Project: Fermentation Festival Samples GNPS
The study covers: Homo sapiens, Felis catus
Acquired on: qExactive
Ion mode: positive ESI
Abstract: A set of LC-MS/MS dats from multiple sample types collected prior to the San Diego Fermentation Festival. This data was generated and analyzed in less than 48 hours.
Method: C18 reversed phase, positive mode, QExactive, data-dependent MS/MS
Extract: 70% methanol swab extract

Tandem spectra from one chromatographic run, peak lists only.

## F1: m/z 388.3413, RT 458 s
101.0600[30]|111.0443[61]|129.0546[100]|147.0650[52]

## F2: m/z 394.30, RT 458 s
141.8144[2]|149.0229[15]|150.0267[17]|151.0289[19]|152.0310[7]|158.1052[2]|264.0549[2]|281.1718[3]|282.1750[7]|325.0481[2]|346.0181[2]|367.4350[2]|394.3002[100]

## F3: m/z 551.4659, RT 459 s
105.0702[12]|107.0857[42]|109.1014[81]|111.1167[11]|119.0855[22]|121.1012[41]|123.1171[24]|125.0959[21]|131.0857[9]|133.1012[27]|135.1167[36]|137.0960[36]|139.1117[10]|147.1163[11]|149.1323[22]|151.1117[22]|161.1325[29]|165.1275[7]|173.1174[9]|177.1277[20]|181.1225[7]|231.2105[12]|241.1955[12]|249.2210[26]|259.2054[8]|277.2163[100]|295.2264[36]|447.3441[9]

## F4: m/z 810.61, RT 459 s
109.0285[5]|127.0390[19]|145.0495[10]|170.0808[11]|173.0444[28]|184.0734[17]|188.0911[12]|198.0764[4]|206.1021[19]|216.0863[5]|229.1792[8]|234.0972[33]|264.2676[9]|266.2838[100]|310.2740[8]|312.2893[51]|337.2736[8]|454.3158[11]|456.3306[77]|482.3469[5]

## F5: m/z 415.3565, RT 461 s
107.0858[66]|109.1014[100]|111.1171[25]|119.0856[38]|121.1013[47]|123.1171[44]|133.1013[59]|135.1169[66]|137.1324[40]|141.0909[27]|145.1017[45]|147.1170[51]|149.1323[53]|153.0911[22]|159.1170[31]|161.1321[52]|163.1483[44]|173.1326[36]|175.1114[25]|179.1062[25]|187.1482[26]|201.1635[12]|215.1798[13]|229.1580[12]|233.1533[22]|379.3366[47]|397.3410[59]|415.3531[81]

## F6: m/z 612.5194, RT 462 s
109.1014[59]|111.1171[14]|121.1011[15]|123.1169[27]|125.0959[15]|135.1169[16]|137.0962[10]|137.1321[13]|146.0811[14]|147.1168[9]|151.1120[11]|161.1323[14]|170.1172[16]|179.1425[9]|183.1383[10]|189.1118[10]|211.2053[24]|239.2366[12]|277.2159[48]|279.2310[20]|285.2417[25]|295.2259[13]|313.2361[29]|313.2731[28]|341.2679[28]|356.2787[26]|384.3106[11]|523.4714[100]

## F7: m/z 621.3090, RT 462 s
147.1163[5]|159.0804[10]|175.0155[4]|213.1634[7]|215.1429[17]|223.0516[100]|241.0621[17]|243.1744[7]|257.2111[4]|271.2051[25]|279.1142[53]|297.1246[11]|335.1756[8]|377.0896[5]|397.0594[19]|433.1533[15]|453.1222[72]|509.1848[63]|621.3109[15]

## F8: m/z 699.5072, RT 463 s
120.9662[9]|164.0080[16]|292.2614[9]|306.2768[24]|390.2342[7]|404.2534[12]|536.5012[4]|558.4850[100]|576.4960[22]|656.4624[34]|699.5032[5]

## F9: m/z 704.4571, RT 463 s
184.0731[81]|185.0765[8]|225.0393[23]|251.0171[6]|269.0284[9]|297.0237[100]|315.0342[22]

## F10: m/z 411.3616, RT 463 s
105.0706[9]|109.1015[22]|111.1174[12]|119.0860[12]|121.1017[13]|123.1172[13]|133.1013[15]|135.1168[15]|137.1330[10]|145.1015[14]|147.1169[14]|157.1010[33]|159.1168[20]|161.1322[15]|171.1175[13]|173.1329[9]|175.1123[10]|185.1330[12]|187.1482[11]|197.1323[15]|199.1481[16]|211.1481[15]|225.1645[13]|239.1805[10]|252.1883[10]|253.1951[16]|393.3513[86]|411.3642[100]

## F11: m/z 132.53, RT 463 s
100.0142[6]|101.0115[8]|115.9643[11]|117.9597[100]|118.9677[23]

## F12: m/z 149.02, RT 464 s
105.0338[35]|121.0285[14]|121.0395[2]|131.0491[3]|149.0233[100]
